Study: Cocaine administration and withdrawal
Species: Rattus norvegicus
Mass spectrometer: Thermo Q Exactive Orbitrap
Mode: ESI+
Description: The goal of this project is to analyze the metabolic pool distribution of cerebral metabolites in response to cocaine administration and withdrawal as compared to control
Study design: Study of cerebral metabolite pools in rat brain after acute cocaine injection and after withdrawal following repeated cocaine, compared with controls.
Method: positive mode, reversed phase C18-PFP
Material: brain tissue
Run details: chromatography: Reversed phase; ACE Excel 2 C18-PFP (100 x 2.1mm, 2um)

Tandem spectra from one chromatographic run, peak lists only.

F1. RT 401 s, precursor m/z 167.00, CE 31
High (>20%) at m/z 120.13,121.12,134.97,149.05.
Mid (5-20%) at m/z 123.05,134.09,138.19,139.09,148.19,152.70.
Low (<5%) at m/z 105.09,107.07,124.14,125.21,132.17,133.18,136.08,150.09.

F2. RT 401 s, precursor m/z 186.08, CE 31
High (>20%) at m/z 110.09,123.18,167.05,168.23,169.01,170.00.
Mid (5-20%) at m/z 77.07,94.98,104.07,111.17,120.05,139.21,140.11,141.08,142.10,143.01,149.15,151.17,153.11,154.01,157.10,158.07.

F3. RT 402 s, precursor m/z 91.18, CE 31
High (>20%) at m/z 59.17,61.18,63.05,73.23.
Mid (5-20%) at m/z 72.11,79.01,91.21.
Low (<5%) at m/z 75.17.

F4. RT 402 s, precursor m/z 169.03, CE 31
High (>20%) at m/z 141.13,150.32,151.10.
Mid (5-20%) at m/z 107.18,123.20,136.98.
Low (<5%) at m/z 109.15,125.10,140.20,149.25,152.10.

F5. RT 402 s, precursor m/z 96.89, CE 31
High (>20%) at m/z 79.00.
Mid (5-20%) at m/z 55.07,69.18.

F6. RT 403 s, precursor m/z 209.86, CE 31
High (>20%) at m/z 177.92.
Mid (5-20%) at m/z 164.01.
Low (<5%) at m/z 139.10,163.00,167.18,195.59.

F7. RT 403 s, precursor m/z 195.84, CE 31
High (>20%) at m/z 163.95.

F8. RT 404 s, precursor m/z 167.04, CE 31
High (>20%) at m/z 120.11,121.10,135.05,149.05.
Mid (5-20%) at m/z 107.16,123.00,125.21,134.01,136.08,138.12,139.18,148.05,150.09.
Low (<5%) at m/z 95.16,105.16,109.18,111.13,124.16,132.06,133.00,137.06,152.92.

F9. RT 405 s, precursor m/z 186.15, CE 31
High (>20%) at m/z 110.09,123.15,142.96,167.05,168.23,169.07,170.09.
Mid (5-20%) at m/z 77.18,95.15,104.03,120.15,139.18,140.14,149.18,151.06,153.05,157.06.
Low (<5%) at m/z 111.09,125.15,126.12,141.15,158.21.

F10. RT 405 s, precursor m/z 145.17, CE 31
High (>20%) at m/z 85.12,99.12,127.04.
Mid (5-20%) at m/z 102.08.
Low (<5%) at m/z 86.15,98.11,103.21,126.18.

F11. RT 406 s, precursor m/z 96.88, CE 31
High (>20%) at m/z 79.04.
Mid (5-20%) at m/z 69.08.
Low (<5%) at m/z 55.19,97.00.

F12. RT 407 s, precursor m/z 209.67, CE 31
High (>20%) at m/z 177.97.
Mid (5-20%) at m/z 139.10,163.04,164.06,167.09.
Low (<5%) at m/z 179.77,182.08,191.08,192.11.
